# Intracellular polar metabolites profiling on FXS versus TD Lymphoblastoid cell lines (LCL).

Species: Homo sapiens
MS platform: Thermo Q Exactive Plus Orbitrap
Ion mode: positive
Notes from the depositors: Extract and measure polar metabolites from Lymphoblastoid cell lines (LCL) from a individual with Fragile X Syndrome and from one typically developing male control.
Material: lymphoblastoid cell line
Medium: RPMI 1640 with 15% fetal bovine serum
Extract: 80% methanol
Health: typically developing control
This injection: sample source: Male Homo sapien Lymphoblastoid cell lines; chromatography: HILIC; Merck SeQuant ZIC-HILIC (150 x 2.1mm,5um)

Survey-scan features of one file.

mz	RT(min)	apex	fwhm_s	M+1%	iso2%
100.051	7.96	6.0e4	21	-	-
258.099	7.99	2.4e5	10	-	-
950.931	7.99	1.4e5	14	-	-
73.077	7.99	1.2e5	14	-	-
445.163	7.99	7.7e4	7	-	-
101.116	7.99	7.1e4	9	-	-
220.133	7.99	5.9e4	9	-	-
130.123	7.99	5.6e4	6	-	-
88.113	8.01	3.6e5	26	-	-
370.052	8.01	2.8e5	10	-	-
206.048	8.01	9.7e4	9	-	-
215.223	8.01	6.5e4	19	-	-
97.040	8.01	6.0e4	21	-	-
95.086	8.01	5.1e4	10	-	-
192.040	8.03	1.7e5	10	-	-
301.127	8.03	1.1e5	7	-	-
91.054	8.03	9.3e4	7	-	-
217.130	8.03	8.8e4	10	-	-
186.222	8.03	6.0e4	9	-	-
149.096	8.03	5.2e4	7	-	-
559.158	8.06	1.3e5	9	-	-
248.035	8.06	1.3e5	11	-	-
185.032	8.06	1.2e5	7	-	-
517.121	8.06	1.1e5	6	-	-
309.129	8.06	1.1e5	19	-	-
191.040	8.06	9.9e4	6	-	-
152.032	8.06	9.2e4	9	-	-
222.112	8.06	8.4e4	24	-	-
151.048	8.08	1.4e5	10	-	-
129.139	8.08	1.2e5	13	-	-
133.101	8.08	1.1e5	26	-	-
157.170	8.08	7.6e4	21	-	-
171.146	8.08	7.0e4	7	-	-
89.071	8.08	6.7e4	26	-	-
426.048	8.08	5.3e4	7	-	-
112.087	8.11	2.1e5	54	-	-
686.097	8.11	9.5e4	9	-	-
381.145	8.11	8.7e4	9	-	-
316.126	8.13	1.9e5	9	-	-
469.071	8.13	1.0e5	11	-	-
416.373	8.13	7.7e4	21	-	-
130.043	8.15	3.9e5	13	-	-
147.019	8.15	2.7e5	14	-	-
147.133	8.15	2.6e5	13	-	-
230.186	8.15	2.1e5	14	-	-
293.145	8.15	1.8e5	11	-	-
229.118	8.15	1.5e5	16	-	-
208.100	8.15	1.3e5	34	-	-
542.068	8.18	2.7e5	13	-	-
125.071	8.18	2.7e5	18	-	-
73.790	8.18	2.3e5	9	-	-
85.029	8.18	2.2e5	11	-	-
80.050	8.18	2.0e5	16	-	-
428.036	8.18	1.4e5	9	-	-
193.159	8.18	7.9e4	36	-	-
211.169	8.18	7.6e4	50	-	-
92.017	8.20	2.9e5	13	-	-
127.020	8.20	1.8e5	13	-	-
112.040	8.20	1.6e5	16	-	-
173.092	8.20	1.5e5	14	-	-
210.072	8.20	1.3e5	14	-	-
220.081	8.20	1.3e5	8	-	-
172.074	8.20	1.1e5	14	-	-
122.072	8.20	8.3e4	43	-	-
85.052	8.20	7.4e4	11	-	-
524.057	8.20	6.4e4	10	-	-
647.135	8.22	1.4e5	13	-	-
193.122	8.22	8.6e4	24	-	-
286.238	8.22	8.2e4	44	-	-
108.012	8.25	2.7e5	10	-	-
522.120	8.25	2.6e5	11	-	-
102.075	8.25	2.2e5	11	-	-
358.164	8.25	2.2e5	16	-	-
230.044	8.25	1.5e5	17	-	-
169.044	8.25	1.2e5	6	-	-
85.042	8.25	1.2e5	13	-	-
147.947	8.25	1.1e5	14	-	-
272.172	8.25	1.1e5	17	-	-
100.040	8.25	6.7e4	20	-	-
215.094	8.25	6.7e4	21	-	-
372.318	8.27	1.7e5	23	-	-
190.119	8.27	1.6e5	6	-	-
125.108	8.27	8.1e4	24	-	-
209.154	8.27	7.5e4	7	-	-
198.124	8.27	6.5e4	11	-	-
147.096	8.30	3.2e5	11	-	-
773.076	8.30	1.8e5	16	-	-
398.033	8.30	1.4e5	18	-	-
99.056	8.30	1.4e5	11	-	-
360.150	8.30	1.4e5	14	-	-
110.060	8.30	1.2e5	11	-	-
257.153	8.30	1.1e5	10	-	-
74.024	8.30	1.0e5	10	-	-
148.004	8.32	2.0e5	20	-	-
523.048	8.32	1.4e5	11	-	-
157.061	8.32	1.3e5	9	-	-
134.058	8.32	1.0e5	7	-	-
146.165	8.32	8.9e4	16	-	-
212.085	8.32	7.6e4	19	-	-
126.066	8.32	7.5e4	10	-	-
775.072	8.32	7.3e4	6	-	-
83.086	8.32	4.1e4	14	-	-
88.040	8.34	1.7e5	11	-	-
151.048	8.34	1.2e5	9	-	-
117.066	8.34	1.1e5	9	-	-
251.070	8.34	7.9e4	7	-	-
277.199	8.34	6.9e4	17	-	-
212.164	8.34	4.2e4	11	-	-
233.077	8.34	4.0e4	7	-	-
473.119	8.37	1.7e5	10	-	-
169.986	8.37	1.6e5	7	-	-
185.032	8.37	1.2e5	13	-	-
201.164	8.37	6.6e4	16	-	-
152.032	8.37	5.7e4	10	-	-
196.057	8.37	4.7e4	9	-	-
280.045	8.37	4.2e4	6	-	-
161.096	8.37	3.6e4	11	-	-
190.071	8.39	2.4e5	11	-	-
576.193	8.39	2.1e5	9	-	-
278.125	8.39	1.4e5	16	-	-
119.118	8.39	9.3e4	14	-	-
172.097	8.39	5.7e4	16	-	-
436.342	8.39	5.5e4	13	-	-
252.144	8.39	5.0e4	10	-	-
250.051	8.41	3.4e5	19	-	-
381.079	8.41	1.8e5	17	-	-
72.045	8.41	9.3e4	11	-	-
241.154	8.41	8.2e4	17	-	-
388.342	8.41	8.2e4	19	-	-
177.025	8.41	8.1e4	9	-	-
113.071	8.41	6.0e4	17	-	-
166.086	8.41	5.9e4	16	-	-
400.244	8.41	4.6e4	10	-	-
180.102	8.41	4.3e4	14	-	-
182.033	8.41	3.9e4	7	-	-
127.123	8.41	3.3e4	6	-	-
240.180	8.44	4.3e5	9	-	-
118.061	8.44	4.2e5	4	-	-
361.183	8.44	3.9e5	13	13	-
245.136	8.44	3.4e5	6	-	-
289.162	8.44	3.3e5	10	-	-
284.206	8.44	2.0e5	7	-	-
268.212	8.44	9.8e4	11	-	-
477.070	8.44	9.1e4	9	-	-
305.136	8.44	8.9e4	11	-	-
156.991	8.44	7.7e4	14	-	-
109.076	8.44	7.5e4	20	-	-
119.090	8.44	7.3e4	14	-	-
428.275	8.44	6.9e4	11	-	-
455.074	8.44	6.1e4	10	-	-
169.134	8.44	5.3e4	9	-	-
154.086	8.44	3.8e4	7	-	-
235.169	8.44	3.7e4	11	-	-
352.055	8.46	1.5e5	10	-	-
284.197	8.46	1.2e5	17	-	-
202.071	8.46	1.1e5	11	-	-
244.165	8.46	1.1e5	30	-	-
215.154	8.46	1.1e5	7	-	-
127.087	8.46	1.0e5	16	-	-
659.139	8.46	7.8e4	6	-	-
97.040	8.46	6.5e4	16	-	-
95.086	8.46	5.2e4	11	-	-
163.133	8.46	4.8e4	10	-	-
132.089	8.46	4.2e4	10	-	-
254.211	8.46	4.2e4	9	-	-
227.175	8.46	3.8e4	11	-	-
161.111	8.46	2.9e4	7	-	-
637.157	8.49	1.8e5	10	-	-
125.038	8.49	1.0e5	28	-	-
97.992	8.49	8.1e4	48	-	-
105.068	8.49	8.0e4	14	-	-
128.954	8.49	6.3e4	17	-	-
105.045	8.49	4.9e4	13	-	-
568.185	8.49	4.5e4	9	-	-
482.406	8.49	4.1e4	11	-	-
166.123	8.49	3.9e4	10	-	-
297.242	8.49	3.2e4	11	-	-
157.080	8.51	3.6e5	51	-	-
425.044	8.51	2.6e5	16	-	-
615.175	8.51	2.3e5	7	28	-
101.060	8.51	1.8e5	10	-	-
315.158	8.51	1.4e5	10	-	-
165.068	8.51	8.3e4	13	-	-
212.085	8.51	7.8e4	10	-	-
122.081	8.51	6.3e4	19	-	-
77.022	8.51	5.9e4	9	-	-
73.077	8.51	5.4e4	14	-	-
136.112	8.51	4.5e4	14	-	-
252.107	8.53	3.7e5	10	-	-
179.048	8.53	3.5e5	11	-	-
519.179	8.53	2.9e5	9	-	-
152.049	8.53	2.6e5	11	-	-
233.059	8.53	1.5e5	11	-	-
192.024	8.53	1.4e5	13	-	-
541.161	8.53	1.2e5	10	-	-
150.128	8.53	1.1e5	20	-	-
82.066	8.53	8.8e4	37	-	-
162.022	8.53	8.2e4	10	-	-
175.071	8.53	8.1e4	7	-	-
168.123	8.53	7.3e4	20	-	-
170.129	8.53	6.4e4	16	-	-
170.096	8.53	5.0e4	16	-	-
329.148	8.56	2.3e5	9	-	-
490.176	8.56	1.2e5	10	-	-
272.185	8.56	1.1e5	50	-	-
168.069	8.56	1.1e5	20	-	-
211.056	8.56	7.2e4	9	-	-
169.122	8.56	5.7e4	17	-	-
317.083	8.58	3.2e5	10	-	-
491.156	8.58	2.5e5	11	-	-
89.108	8.58	7.5e4	21	-	-
162.112	8.58	6.6e4	19	-	-
85.029	8.60	3.7e5	11	-	-
98.984	8.60	2.6e5	6	-	-
238.045	8.60	1.7e5	8	-	-
298.096	8.60	1.3e5	8	-	-
333.060	8.60	9.5e4	10	-	-
124.076	8.60	7.2e4	13	-	-
184.059	8.63	4.1e5	4	-	-
189.087	8.63	2.8e5	8	-	-
252.083	8.63	2.6e5	10	-	-
396.164	8.63	2.3e5	10	-	-
194.118	8.63	2.0e5	57	-	-
251.185	8.63	8.6e4	37	-	-
361.089	8.65	3.3e5	13	-	-
140.011	8.65	2.6e5	16	-	-
353.095	8.65	2.2e5	11	-	-
399.130	8.65	1.7e5	10	-	-
178.024	8.65	1.0e5	8	-	-
145.134	8.65	9.7e4	28	-	-
126.091	8.65	6.4e4	30	-	-
166.026	8.67	3.3e5	16	-	-
182.865	8.67	2.3e5	8	-	-
185.293	8.67	2.1e5	7	-	-
286.591	8.67	1.9e5	10	-	-
428.108	8.67	1.5e5	13	-	-
582.210	8.70	3.9e5	11	-	-
378.124	8.70	3.9e5	11	-	-
297.588	8.70	1.8e5	11	-	-
186.053	8.70	1.2e5	16	-	-
98.060	8.70	9.2e4	18	-	-
572.187	8.72	1.7e5	7	-	-
421.111	8.72	1.2e5	10	-	-
184.682	8.72	1.1e5	13	-	-
91.784	8.72	8.4e4	10	-	-
184.052	8.74	4.2e5	14	-	-
184.040	8.74	3.2e5	11	-	-
162.076	8.77	3.9e5	11	-	-
184.155	8.77	2.7e5	13	-	-
578.227	8.77	2.1e5	11	-	-
184.108	8.77	2.0e5	7	-	-
199.144	8.77	1.2e5	11	-	-
265.080	8.77	9.5e4	10	-	-
119.086	8.79	1.4e5	6	-	-
560.079	8.79	1.1e5	10	-	-
116.034	8.82	2.7e5	9	-	-
74.024	8.82	2.0e5	10	-	-
112.087	8.82	2.0e5	33	-	-
98.072	8.82	1.5e5	11	-	-
548.171	8.82	9.7e4	10	-	-
228.028	8.82	8.1e4	13	-	-
157.061	8.84	1.4e5	6	-	-
186.124	8.84	1.1e5	30	-	-
230.991	8.84	9.3e4	10	-	-
272.017	8.84	9.2e4	10	-	-
87.100	8.84	9.0e4	59	-	-
132.081	8.84	8.8e4	6	-	-
222.112	8.84	8.1e4	11	-	-
417.143	8.84	6.2e4	9	-	-
339.080	8.86	1.8e5	9	-	-
161.128	8.86	1.7e5	13	-	-
178.009	8.86	1.6e5	9	-	-
611.102	8.86	1.2e5	11	-	-
378.068	8.86	1.0e5	9	-	-
263.055	8.86	8.8e4	13	-	-
87.056	8.86	6.3e4	7	-	-
361.075	8.86	6.0e4	11	-	-
284.032	8.86	4.6e4	9	-	-
336.140	8.89	2.8e5	10	-	-
358.122	8.89	2.3e5	10	-	-
173.021	8.89	1.5e5	9	-	-
257.153	8.89	1.2e5	29	-	-
208.100	8.89	1.1e5	35	-	-
214.099	8.89	1.1e5	35	-	-
120.066	8.89	7.7e4	17	-	-
252.144	8.89	3.6e4	10	-	-
416.373	8.91	3.3e5	6	12	-
194.084	8.91	2.1e5	35	-	-
388.342	8.91	1.9e5	6	-	-
156.991	8.91	1.6e5	27	-	-
101.071	8.91	1.4e5	27	-	-
146.118	8.91	1.2e5	6	-	-
110.027	8.91	8.7e4	10	-	-
178.134	8.91	6.3e4	25	-	-
235.169	8.91	6.1e4	10	-	-
246.243	8.91	5.7e4	45	-	-
148.075	8.91	5.1e4	19	-	-
392.287	8.91	4.4e4	6	-	-
491.033	8.93	7.6e4	14	-	-
244.165	8.93	5.4e4	9	-	-
215.094	8.93	3.9e4	25	-	-
297.242	8.93	3.7e4	107	-	-
450.018	8.96	1.7e5	13	-	-
168.069	8.96	1.3e5	7	-	-
192.032	8.96	7.3e4	14	-	-
170.129	8.96	4.7e4	32	-	-
203.062	8.96	3.9e4	7	-	-
126.128	8.98	2.9e4	19	-	-
284.053	9.01	8.8e4	16	-	-
114.092	9.03	4.0e5	39	-	-
125.043	9.03	2.8e5	17	-	-
489.114	9.03	2.6e5	10	17	-
141.051	9.03	1.4e5	37	-	-
234.025	9.03	8.1e4	10	-	-
395.109	9.03	6.3e4	10	-	-
431.072	9.03	6.0e4	7	-	-
267.173	9.03	4.8e4	22	-	-
155.118	9.03	4.0e4	106	-	-
325.113	9.03	3.8e4	30	-	-
276.119	9.06	3.2e5	12	11	-
205.082	9.06	1.3e5	10	-	-
279.686	9.06	8.1e4	20	-	-
325.043	9.06	8.0e4	10	-	-
343.123	9.06	5.2e4	30	-	-
216.014	9.06	4.5e4	10	-	-
135.117	9.06	2.8e4	12	-	-
198.149	9.06	2.5e4	6	-	-
245.113	9.08	4.3e5	13	11	-
245.136	9.08	3.9e5	6	-	-
289.162	9.08	3.4e5	7	-	-
422.036	9.08	2.5e5	12	13	-
405.009	9.08	2.5e5	12	-	-
284.206	9.08	2.4e5	9	-	-
120.102	9.08	2.3e5	33	-	-
268.212	9.08	1.1e5	9	-	-
653.147	9.08	9.2e4	13	34	-
630.072	9.10	2.9e5	14	22	-
144.066	9.10	1.9e5	14	-	-
168.066	9.10	1.6e5	13	-	-
625.115	9.10	1.5e5	10	-	-
112.051	9.10	1.3e5	25	-	-
212.106	9.10	7.8e4	19	-	-
184.100	9.10	7.5e4	7	-	-
339.264	9.10	6.7e4	27	-	-
360.150	9.10	6.2e4	30	-	-
122.097	9.10	4.2e4	26	-	-
97.029	9.10	4.0e4	13	-	-
91.030	9.10	3.7e4	158	-	-
188.092	9.10	3.3e4	16	-	-
377.229	9.10	2.8e4	10	-	-
324.059	9.13	2.2e5	10	-	-
284.197	9.13	1.7e5	30	-	-
190.107	9.13	1.3e5	216	-	-
615.154	9.13	1.2e5	9	-	-
97.992	9.13	9.8e4	33	-	-
519.179	9.13	4.3e4	10	-	-
182.033	9.13	4.2e4	19	-	-
212.128	9.13	3.8e4	42	-	-
172.146	9.13	3.7e4	49	-	-
151.087	9.13	3.4e4	13	-	-
112.112	9.13	3.2e4	25	-	-
198.112	9.13	3.2e4	29	-	-
196.133	9.13	2.4e4	13	-	-
388.181	9.15	4.1e5	16	14	-
165.068	9.15	9.0e4	32	-	-
652.053	9.15	8.5e4	13	-	-
262.103	9.15	8.3e4	10	-	-
428.275	9.15	7.9e4	33	-	-
191.066	9.15	7.5e4	17	-	-
274.092	9.15	4.6e4	10	-	-
310.095	9.15	3.3e4	14	-	-
426.991	9.15	3.0e4	7	-	-
139.018	9.18	3.3e5	37	-	-
103.087	9.18	4.9e4	63	-	-
214.969	9.18	4.5e4	10	-	-
190.050	9.18	3.2e4	90	-	-
196.126	9.18	3.0e4	17	-	-
89.108	9.20	7.0e4	22	-	-
140.118	9.20	5.1e4	97	-	-
280.188	9.20	4.0e4	16	-	-
218.211	9.20	3.4e4	22	-	-
120.081	9.20	3.2e4	17	-	-
285.181	9.20	2.5e4	23	-	-
250.051	9.22	3.7e5	7	-	-
104.111	9.22	2.8e5	14	-	-
203.223	9.22	2.6e5	9	-	-
381.079	9.22	1.4e5	7	-	-
255.064	9.22	1.4e5	10	-	-
576.193	9.22	1.3e5	6	-	-
166.064	9.22	1.2e5	94	-	-
128.954	9.22	1.1e5	16	-	-
104.114	9.22	9.9e4	19	-	-
144.927	9.22	7.1e4	7	-	-
104.141	9.22	5.8e4	16	-	-
106.114	9.22	5.6e4	19	-	-
158.986	9.22	4.7e4	19	-	-
128.082	9.22	4.6e4	35	-	-
186.222	9.22	4.4e4	58	-	-
128.144	9.22	3.4e4	9	-	-
185.990	9.25	1.7e5	7	-	-
